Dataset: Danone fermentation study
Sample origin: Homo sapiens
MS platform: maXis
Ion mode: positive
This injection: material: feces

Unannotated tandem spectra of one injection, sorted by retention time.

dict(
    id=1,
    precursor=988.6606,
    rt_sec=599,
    mass_to_charge=[988.6662, 986.6818, 965.6550, 966.6599, 966.1538, 226.9515, 679.4596, 737.5062, 677.4432, 853.5802, 983.3135, 795.5227, 986.1757, 447.2857, 117.0906, 796.5473, 313.1953, 175.1264, 647.0153, 854.5948, 621.4138, 563.3697],
    relInt=[100.00, 13.32, 11.44, 7.37, 6.91, 5.04, 4.85, 4.26, 4.12, 4.12, 3.71, 3.66, 3.66, 3.52, 3.11, 3.02, 2.98, 2.88, 2.88, 2.79, 2.75, 2.70]
)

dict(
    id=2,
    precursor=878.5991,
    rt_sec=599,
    mass_to_charge=[878.5998, 226.9522, 855.5955, 856.1021, 216.9204, 875.6174, 860.9190, 336.9340, 856.5681, 876.1312, 843.5645, 856.6095, 158.9608, 698.9688, 876.6393, 270.9748, 847.7753, 860.9598, 200.9502, 836.5824, 90.9764, 198.9154],
    relInt=[100.00, 26.05, 11.98, 11.32, 10.79, 10.00, 8.29, 7.76, 7.10, 6.58, 5.92, 5.79, 5.66, 5.53, 5.40, 5.13, 5.00, 5.00, 4.87, 4.87, 4.74, 4.61]
)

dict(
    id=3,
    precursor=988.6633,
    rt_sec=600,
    mass_to_charge=[988.6632, 966.1653, 986.1854, 986.6912, 621.4181, 226.9516, 87.0456, 117.0928, 737.4955, 965.6708, 966.6507, 99.0815, 795.5563, 505.3340, 982.8060, 793.5284, 853.5685, 679.4617, 680.4792, 911.6476, 854.5845, 959.6221],
    relInt=[100.00, 8.33, 8.33, 8.09, 6.48, 5.69, 5.20, 4.95, 4.50, 4.25, 4.13, 3.55, 3.55, 3.13, 3.13, 3.09, 3.05, 2.93, 2.85, 2.85, 2.80, 2.64]
)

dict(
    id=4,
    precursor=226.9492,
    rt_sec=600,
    mass_to_charge=[90.9765, 158.9638, 144.1035, 184.2088, 176.9727, 91.9817, 158.8674, 180.1082, 159.1403, 159.9695, 167.1593, 226.9522, 159.0047],
    relInt=[100.00, 46.39, 6.62, 3.94, 3.70, 2.99, 1.81, 1.73, 1.57, 1.57, 1.50, 1.50, 1.42]
)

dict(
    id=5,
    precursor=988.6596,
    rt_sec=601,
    mass_to_charge=[988.6647, 965.6577, 966.1641, 986.6914, 737.5029, 226.9497, 986.1874, 966.6664, 331.2081, 621.4158, 679.4684, 795.5473, 622.4258, 87.0461, 117.0912, 243.9427, 362.9212, 545.3671, 796.5577, 936.6419, 158.9684, 563.3818],
    relInt=[100.00, 7.57, 6.35, 5.72, 4.95, 4.20, 3.97, 3.92, 3.83, 3.80, 3.55, 3.03, 2.94, 2.11, 2.11, 1.97, 1.97, 1.86, 1.77, 1.69, 1.66, 1.63]
)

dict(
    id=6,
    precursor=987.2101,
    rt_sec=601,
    mass_to_charge=[987.2042, 966.1639, 226.9483, 965.6531, 795.5438, 737.5004, 389.2467, 505.3388, 87.0444, 447.2908, 621.4189, 966.6801, 563.3743, 911.6187, 982.0776, 255.1549, 985.2659, 668.1519, 157.1230, 679.4691, 445.2720, 853.5926],
    relInt=[100.00, 88.57, 58.54, 57.96, 40.84, 39.94, 36.33, 33.64, 32.13, 30.32, 28.54, 27.64, 26.12, 21.33, 20.12, 19.52, 17.71, 16.82, 16.52, 16.21, 15.92, 15.32]
)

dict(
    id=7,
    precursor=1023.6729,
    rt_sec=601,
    mass_to_charge=[990.1892, 989.6865, 990.6922, 988.6685, 989.1675, 226.9489, 991.1943, 991.7034, 979.6464, 990.5784, 101.0724, 1019.2076, 175.0401, 967.1660, 1019.7079, 379.1269, 447.9023, 989.2671, 992.1870, 966.6772, 158.9642, 362.9243],
    relInt=[100.00, 99.76, 80.57, 43.36, 38.38, 21.09, 15.64, 12.92, 7.94, 7.35, 7.11, 6.99, 6.63, 5.45, 5.45, 5.09, 4.86, 4.74, 4.62, 4.39, 4.27, 4.27]
)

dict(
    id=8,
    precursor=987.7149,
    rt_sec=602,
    mass_to_charge=[987.7062, 986.1788, 965.6627, 87.0437, 966.1603, 966.6690, 226.9515, 854.5848, 621.4201, 795.5413, 737.5021, 679.4486, 967.1564, 970.6918, 735.4734, 430.9087, 796.5440, 213.1102, 911.6190, 969.6949, 371.2505, 216.9193],
    relInt=[100.00, 81.99, 81.42, 66.20, 59.16, 52.69, 41.98, 36.91, 34.37, 29.87, 27.89, 25.08, 22.54, 21.97, 21.42, 19.72, 18.88, 18.02, 17.76, 17.76, 16.34, 16.06]
)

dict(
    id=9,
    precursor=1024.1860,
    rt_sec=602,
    mass_to_charge=[990.1851, 989.6844, 990.6837, 989.1633, 988.6506, 991.1858, 226.9514, 365.1333, 991.6663, 362.9191, 430.9129, 1005.1127, 376.7266, 999.5120, 200.9579, 343.1038, 989.5146, 802.1950, 999.3871, 965.5872, 311.0102, 515.8862],
    relInt=[100.00, 92.29, 47.56, 42.68, 34.35, 28.10, 27.37, 7.07, 6.35, 5.41, 4.79, 4.37, 3.96, 3.75, 3.54, 3.54, 3.54, 3.43, 3.43, 3.33, 3.23, 3.23]
)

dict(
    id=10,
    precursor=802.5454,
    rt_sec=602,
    mass_to_charge=[802.5363, 783.8763, 226.9520, 783.5358, 784.2042, 430.9156, 784.5422, 498.9023, 362.9226, 800.5489, 158.9554, 799.6393, 801.0179, 783.9721, 748.8400, 667.4561, 799.5986, 800.8820, 800.0510, 800.6519, 784.1334, 784.8806],
    relInt=[100.00, 38.60, 34.33, 24.10, 21.50, 14.12, 12.30, 11.66, 10.49, 10.36, 9.84, 8.94, 8.81, 8.03, 7.25, 7.12, 6.87, 6.60, 6.48, 6.48, 6.09, 6.09]
)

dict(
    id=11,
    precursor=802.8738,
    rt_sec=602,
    mass_to_charge=[802.8784, 784.2059, 226.9498, 430.9139, 783.8812, 800.5601, 783.5482, 158.9628, 362.9271, 498.9003, 799.5238, 801.2542, 787.1977, 87.0441, 800.7449, 788.8306, 668.1166, 81.0322, 784.7700, 566.8740, 784.8781, 800.0306],
    relInt=[100.00, 43.23, 37.87, 26.88, 22.88, 19.61, 19.16, 16.78, 16.78, 14.41, 11.44, 10.84, 10.25, 9.06, 8.77, 8.47, 8.32, 7.72, 7.13, 6.39, 6.39, 6.39]
)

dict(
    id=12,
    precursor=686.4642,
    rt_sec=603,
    mass_to_charge=[667.4554, 667.7905, 668.1262, 686.4564, 668.4616, 666.7621, 226.9496, 667.1053, 668.8002, 668.0427, 158.9659, 683.5367, 684.4570, 667.5736, 430.9083, 667.7162, 307.1485, 147.1198, 641.5229, 446.8737, 362.9261, 389.2289],
    relInt=[100.00, 92.33, 60.50, 40.06, 11.72, 10.71, 10.25, 9.05, 8.40, 6.56, 6.00, 4.90, 4.80, 4.62, 4.06, 3.97, 3.88, 3.79, 3.79, 3.69, 3.60, 3.60]
)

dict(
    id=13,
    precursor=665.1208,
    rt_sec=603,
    mass_to_charge=[226.9462, 563.3771, 447.2879, 389.2490, 362.9262, 505.3333, 438.2864, 621.4113, 267.1764, 663.4200, 663.4578, 158.9638, 313.1957, 186.1252, 157.1209, 351.2249, 233.1729, 661.4377, 430.9131, 244.1645],
    relInt=[100.00, 66.31, 48.39, 38.38, 38.16, 36.04, 31.57, 30.71, 30.05, 29.20, 29.00, 27.93, 27.71, 27.29, 25.81, 24.95, 24.73, 24.73, 23.67, 23.24]
)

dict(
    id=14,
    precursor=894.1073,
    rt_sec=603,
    mass_to_charge=[894.1177, 226.9523, 216.9243, 362.9247, 557.8491, 860.9360, 889.5750, 815.0338, 562.3732, 760.8862, 218.9189, 891.6008, 692.8133, 891.7048, 288.9413, 512.8036, 613.4069, 891.1484, 158.9647, 690.5462, 760.5271, 690.8913],
    relInt=[100.00, 34.40, 12.10, 12.10, 10.61, 10.61, 10.40, 10.19, 9.77, 9.77, 9.34, 9.13, 8.92, 8.70, 8.49, 8.49, 8.49, 8.49, 8.28, 7.86, 7.86, 7.64]
)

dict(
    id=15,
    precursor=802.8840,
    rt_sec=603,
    mass_to_charge=[802.8800, 226.9507, 783.8698, 783.5408, 784.2061, 430.9088, 158.9651, 800.5462, 566.8829, 362.9294, 667.7879, 800.8883, 801.2146, 498.9001, 784.5086, 87.0446, 676.4480, 132.9866, 200.9575, 525.3431, 783.2000, 778.0121],
    relInt=[100.00, 50.15, 41.50, 23.85, 19.24, 19.14, 13.54, 12.17, 10.70, 9.91, 9.52, 9.03, 8.64, 8.34, 7.65, 7.46, 5.89, 5.40, 5.20, 4.91, 4.51, 4.42]
)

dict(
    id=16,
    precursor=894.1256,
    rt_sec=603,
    mass_to_charge=[894.1176, 226.9500, 365.1344, 890.6378, 265.9619, 158.9603, 783.5344, 243.9409, 592.8141, 90.9769, 352.9055, 87.0450, 362.9224, 189.0117, 420.8904, 890.7006, 679.4924, 865.6228, 878.8027, 507.3404, 477.2800, 264.1886],
    relInt=[100.00, 29.22, 17.76, 16.94, 16.39, 15.57, 14.20, 13.93, 13.11, 12.57, 12.57, 12.29, 12.29, 10.93, 10.93, 10.93, 10.66, 10.66, 10.66, 10.38, 10.11, 9.83]
)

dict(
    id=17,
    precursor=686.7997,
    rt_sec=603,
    mass_to_charge=[667.7903, 667.4593, 668.1230, 686.8085, 668.4595, 667.1092, 666.7637, 226.9471, 403.2422, 667.6831, 668.7977, 683.9137, 90.9761, 668.5201, 616.4963, 668.2003, 683.9546, 158.9643, 684.4351, 638.9149, 671.1113, 671.7105],
    relInt=[100.00, 77.98, 48.61, 44.24, 16.35, 14.88, 9.35, 8.45, 7.32, 6.99, 6.83, 5.85, 4.47, 3.82, 3.66, 3.50, 3.50, 3.33, 3.33, 3.17, 3.17, 3.09]
)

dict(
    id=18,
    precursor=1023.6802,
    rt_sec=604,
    mass_to_charge=[989.6807, 990.1870, 990.6854, 988.6649, 989.1707, 991.1882, 991.6861, 226.9502, 1019.7057, 365.1261, 1020.7069, 447.9107, 1023.6932, 1020.2289, 1019.1705, 90.9778, 990.3556, 992.1926, 362.9279, 430.9076, 294.9396, 990.0532],
    relInt=[100.00, 71.04, 49.90, 45.41, 29.81, 21.04, 11.00, 9.61, 9.08, 8.97, 7.48, 7.16, 6.30, 6.09, 5.98, 5.45, 5.45, 5.45, 5.34, 5.34, 5.02, 4.59]
)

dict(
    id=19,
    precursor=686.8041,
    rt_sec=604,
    mass_to_charge=[667.4571, 667.7911, 668.1259, 686.8044, 668.4575, 667.1086, 683.4766, 668.7891, 666.7644, 684.4550, 683.5294, 226.9504, 243.9323, 158.9568, 487.3251, 685.2014, 352.8918, 649.0234, 667.9093, 375.1805, 244.9694, 305.8600],
    relInt=[100.00, 73.58, 37.13, 36.18, 12.78, 6.49, 5.42, 4.62, 4.08, 3.70, 3.01, 2.74, 2.68, 2.47, 2.42, 2.42, 2.36, 2.36, 2.31, 2.09, 2.04, 1.99]
)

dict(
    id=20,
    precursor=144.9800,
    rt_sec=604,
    mass_to_charge=[121.9658, 144.9819, 131.9616, 123.9632, 133.9622],
    relInt=[100.00, 29.76, 14.51, 1.05, 1.05]
)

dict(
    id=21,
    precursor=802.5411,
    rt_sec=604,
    mass_to_charge=[802.5402, 226.9513, 783.8705, 158.9651, 783.5375, 498.9025, 800.8871, 784.1987, 362.9309, 430.9099, 800.5616, 634.8912, 784.5513, 305.8724, 798.5414, 793.2083, 799.4848, 667.7863, 177.0125, 667.4561, 784.1488, 363.9373],
    relInt=[100.00, 91.45, 36.69, 24.27, 22.50, 19.98, 16.27, 11.54, 11.10, 11.10, 10.65, 10.21, 10.06, 7.25, 6.81, 6.36, 6.36, 6.22, 6.07, 5.77, 5.77, 5.62]
)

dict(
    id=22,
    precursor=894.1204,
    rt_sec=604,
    mass_to_charge=[894.1262, 226.9554, 158.9671, 891.8483, 286.8679, 336.9463, 890.6473, 779.6152, 864.6161, 311.0317, 420.8812, 404.9086, 424.9946, 255.0719, 667.7694, 627.4105, 836.4697, 863.8886, 149.0515, 640.4405, 679.4260, 691.8806],
    relInt=[100.00, 27.12, 21.22, 12.74, 10.61, 10.37, 9.90, 9.43, 8.96, 8.49, 8.25, 7.78, 7.78, 7.54, 7.54, 7.07, 7.07, 7.07, 6.84, 6.84, 6.84, 6.84]
)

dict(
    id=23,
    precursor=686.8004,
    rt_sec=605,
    mass_to_charge=[667.7892, 686.8016, 667.4561, 668.1239, 668.4531, 668.7889, 667.1065, 684.4379, 226.9528, 683.5228, 447.2918, 683.9627, 683.4441, 666.4591, 267.1780, 385.2407, 666.7699, 684.2986, 447.9044, 667.8834, 480.3191, 664.0041],
    relInt=[100.00, 84.62, 83.15, 66.41, 24.95, 8.47, 8.37, 8.12, 6.89, 6.72, 5.50, 5.41, 5.32, 4.45, 4.01, 3.84, 3.75, 3.67, 3.58, 3.49, 3.32, 3.32]
)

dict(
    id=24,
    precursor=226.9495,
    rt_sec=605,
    mass_to_charge=[90.9762, 158.9631, 184.2111, 170.0827, 226.9477, 144.1017, 97.0992, 93.0724, 185.1589, 108.9859, 100.1059, 87.0437, 146.1148, 91.9774, 145.1040, 112.9979, 90.9301, 159.9713, 123.1114, 176.9773],
    relInt=[100.00, 30.22, 3.58, 3.52, 3.13, 3.07, 2.81, 1.98, 1.92, 1.85, 1.66, 1.41, 1.34, 1.28, 1.28, 1.15, 1.09, 1.09, 1.02, 1.02]
)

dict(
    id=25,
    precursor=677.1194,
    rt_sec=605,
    mass_to_charge=[365.1329, 677.1261, 337.1068, 226.9493, 675.4528, 366.1442, 675.5077, 338.1125, 227.8170, 631.4129, 573.3612, 267.1861, 631.7169, 673.4982, 158.9647, 275.3156, 327.0799, 216.9192, 198.1199, 674.4913, 589.2621, 603.4008],
    relInt=[100.00, 55.96, 48.41, 33.62, 23.62, 12.61, 10.44, 10.00, 7.82, 7.68, 7.10, 6.81, 6.81, 6.52, 6.38, 6.38, 6.09, 5.80, 5.51, 5.51, 5.36, 5.22]
)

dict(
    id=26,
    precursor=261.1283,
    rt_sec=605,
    mass_to_charge=[261.1292, 123.0392, 181.0021, 172.0870, 133.0469, 227.1275, 103.9525, 149.0536, 217.1400, 245.1566, 204.0656, 220.1703, 204.0175, 174.1787],
    relInt=[100.00, 2.96, 2.37, 2.28, 2.03, 2.03, 1.86, 1.86, 1.86, 1.86, 1.69, 1.69, 1.52, 1.35]
)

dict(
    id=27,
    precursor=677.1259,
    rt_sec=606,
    mass_to_charge=[677.1210, 365.1355, 337.1047, 675.4450, 366.1413, 226.9498, 338.1051, 631.3989, 200.9568, 675.5079, 673.5454, 667.8465, 135.0060, 243.1616, 337.0304, 361.2353, 270.9893, 674.5198, 305.8685, 503.3286, 673.4880, 661.4447],
    relInt=[100.00, 86.47, 50.00, 21.40, 19.07, 17.55, 15.38, 13.21, 12.21, 11.71, 9.70, 8.03, 7.86, 7.53, 7.03, 7.03, 6.85, 6.85, 6.69, 6.69, 6.69, 6.52]
)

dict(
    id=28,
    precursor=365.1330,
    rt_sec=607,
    mass_to_charge=[365.1357, 226.9503, 90.9759, 158.9622, 163.0037, 243.0965, 178.1992, 363.1742, 363.0642, 159.9639, 257.3108, 298.9653, 305.1408, 163.0546, 105.0332, 228.9646, 222.1981, 184.8930, 251.9910, 317.1434, 227.9544, 228.9968],
    relInt=[100.00, 16.52, 14.25, 8.92, 2.14, 1.46, 1.33, 1.27, 1.17, 1.14, 1.11, 0.81, 0.73, 0.71, 0.68, 0.68, 0.62, 0.60, 0.60, 0.57, 0.54, 0.54]
)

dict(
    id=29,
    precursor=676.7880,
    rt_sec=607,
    mass_to_charge=[676.7885, 365.1346, 337.1028, 226.9498, 366.1386, 674.5370, 338.1155, 175.1349, 673.1183, 673.5351, 158.9645, 439.2880, 90.9770, 673.4556, 640.9248, 200.9483, 365.0955, 361.2373, 599.3032, 538.9389, 401.9367, 99.0819],
    relInt=[100.00, 94.39, 86.10, 37.54, 23.23, 17.84, 17.63, 14.11, 14.11, 13.06, 12.44, 12.24, 11.41, 11.41, 10.79, 10.58, 9.54, 9.34, 9.13, 8.92, 8.71, 8.29]
)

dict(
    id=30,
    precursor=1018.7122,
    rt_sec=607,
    mass_to_charge=[1018.7081, 989.6848, 990.6935, 226.9526, 990.1935, 989.1799, 988.6546, 218.9240, 1016.7555, 362.9257, 991.2213, 1015.7102, 1016.6480, 1007.5312, 982.6065, 725.5062, 420.9053, 841.9678, 472.9041, 446.8167, 447.9001, 552.3647],
    relInt=[100.00, 40.53, 22.82, 20.27, 18.56, 13.80, 12.61, 10.05, 9.03, 8.86, 8.18, 7.33, 6.81, 6.64, 6.47, 6.30, 6.13, 5.96, 5.45, 5.28, 5.28, 5.28]
)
